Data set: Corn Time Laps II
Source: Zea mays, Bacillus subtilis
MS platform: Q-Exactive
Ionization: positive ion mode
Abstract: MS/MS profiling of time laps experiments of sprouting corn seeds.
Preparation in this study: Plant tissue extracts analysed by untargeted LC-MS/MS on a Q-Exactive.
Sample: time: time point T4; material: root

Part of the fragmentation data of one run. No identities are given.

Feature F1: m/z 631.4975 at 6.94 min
       peak         m/z intensité %
-----------------------------------
          1    474.3136         100
          2    586.4395          51
          3    530.3765          48
          4    418.2504          41
          5    362.1886          18
          6    306.1257           8
          7    631.4883           2
          8    342.2181           1
          9    476.3236           1
         10    250.0633           1
         11    419.2500           1
         12    282.1623           1
         13    245.9107           1
         14    195.1149           1

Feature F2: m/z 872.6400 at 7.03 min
       peak         m/z intensité %
-----------------------------------
          1    804.5494         100
          2    146.9817          97
          3    745.4731          68
          4    316.1558          54
          5    812.5961          54
          6     86.0968          42
          7    226.1765          40
          8    109.1018          36

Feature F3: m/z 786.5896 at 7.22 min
       peak         m/z intensité %
-----------------------------------
          1    786.5874         100
          2    184.0737          68
          3    674.4591          16
          4     86.0967           4
          5    357.8886           4
          6     88.0581           3

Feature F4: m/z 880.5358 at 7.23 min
       peak         m/z intensité %
-----------------------------------
          1    668.4081         100
          2    195.1018          99
          3    315.1585          35
          4    149.0959          23
          5    177.0916          21
          6    273.1120          19
          7    300.1360          18
          8    314.1501          17
          9    356.1985          12
         10    135.0806          12
         11    179.1069           6
         12    325.1819           6
         13    299.1271           6
         14    167.1065           6

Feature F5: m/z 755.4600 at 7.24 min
       peak         m/z intensité %
-----------------------------------
          1    755.4614         100
          2    325.2108          22
          3    156.9642          12
          4    453.2386           8
          5    684.1097           6
          6    124.9370           6
          7     83.9090           5
          8    127.9345           5
          9    228.8461           5
         10     95.0998           5

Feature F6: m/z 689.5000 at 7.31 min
       peak         m/z intensité %
-----------------------------------
          1    689.4958         100
          2    577.3708          26
          3    465.2442          12
          4    612.2083           4
          5    458.9560           3
          6    407.2455           3
          7    164.8298           3

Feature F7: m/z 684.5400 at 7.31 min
       peak         m/z intensité %
-----------------------------------
          1    239.0552         100
          2    149.0597          59
          3    221.0449          24
          4    295.1175          21
          5    195.0655           8
          6    177.0544           6
          7    586.5285           5
          8    520.3851           4
          9    187.9813           4
         10    449.2011           4
         11    318.7003           4

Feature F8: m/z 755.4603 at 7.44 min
       peak         m/z intensité %
-----------------------------------
          1    755.4579         100
          2    156.9643          22
          3    453.2379          12
          4    325.2120          12
          5    475.2204           8
          6    573.1543           6
          7    505.3441           6
          8     88.1255           5
          9     77.9195           5
         10    122.0926           5
         11     82.0900           5

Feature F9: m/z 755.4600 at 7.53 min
       peak         m/z intensité %
-----------------------------------
          1    755.4620         100
          2    475.2204          27
          3    156.9647          16
          4    325.2116          12
          5    453.2370          12
          6    494.9398           7
          7    505.0107           7
          8    449.6983           6
          9    483.1596           6
         10    234.9915           6
         11    124.9848           6
         12    196.9964           6
         13    182.7874           6
         14    645.6476           5

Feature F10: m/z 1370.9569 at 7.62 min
       peak         m/z intensité %
-----------------------------------
          1    495.2661         100
          2    663.4544          70
          3    607.3922          50
          4    551.3291          47
          5    439.2040          44
          6    383.1407          17
          7    327.0790           4
          8    708.5122           4
          9    664.4604           3
         10    552.3325           2
         11    496.2736           2
         12    440.2114           1
         13    608.3929           1
         14    441.2053           1

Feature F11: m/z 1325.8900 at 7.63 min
       peak         m/z intensité %
-----------------------------------
          1    495.2662         100
          2    607.3917          77
          3    439.2036          69
          4    551.3277          68
          5    663.4542          44
          6    383.1400          29
          7    327.0763           7
          8    230.0601           6
          9    211.2323           6
         10    290.0398           5
         11     81.0785           5
         12    129.1133           5

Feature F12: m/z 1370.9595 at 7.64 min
       peak         m/z intensité %
-----------------------------------
          1    495.2661         100
          2    663.4548          71
          3    439.2036          50
          4    607.3925          50
          5    551.3289          44
          6    383.1418          19
          7    327.0778           6
          8    708.5078           5
          9    496.2691           3
         10    664.4579           2
         11    552.3347           1
         12   1323.2042           1
         13    958.7183           1
         14    608.3907           1

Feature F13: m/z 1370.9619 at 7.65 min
       peak         m/z intensité %
-----------------------------------
          1    495.2664         100
          2    663.4548          93
          3    607.3924          58
          4    551.3292          54
          5    439.2039          51
          6    383.1413          24
          7    708.5123          10
          8    327.0780           5
          9    496.2689           5
         10    664.4559           2
         11    608.3955           2
         12    921.3553           1
         13    357.8963           1

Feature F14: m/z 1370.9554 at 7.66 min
       peak         m/z intensité %
-----------------------------------
          1    495.2661         100
          2    663.4545          90
          3    551.3284          56
          4    607.3909          51
          5    439.2042          47
          6    383.1402          16
          7    708.5075           4
          8    843.0427           2
          9    327.0774           2
         10    979.9348           2
         11    570.4695           2
         12    693.0331           2
         13    196.9785           2
         14     80.9156           2

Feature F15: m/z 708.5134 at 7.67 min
       peak         m/z intensité %
-----------------------------------
          1    495.2660         100
          2    607.3918          67
          3    551.3287          59
          4    439.2036          52
          5    663.4542          50
          6    383.1409          28
          7    327.0778          11
          8    609.3989           1
          9    553.3331           1
         10    497.2727           1

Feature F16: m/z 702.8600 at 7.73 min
       peak         m/z intensité %
-----------------------------------
          1    226.9518         100
          2    158.9639          46
          3     90.9767          41
          4    362.9257          10
          5    561.4814           9
          6     80.9481           8
          7    652.3788           7
          8    468.3286           7
          9    520.9623           6
         10    556.3029           6
         11    288.8202           6
         12    543.8918           6
         13     98.9923           6
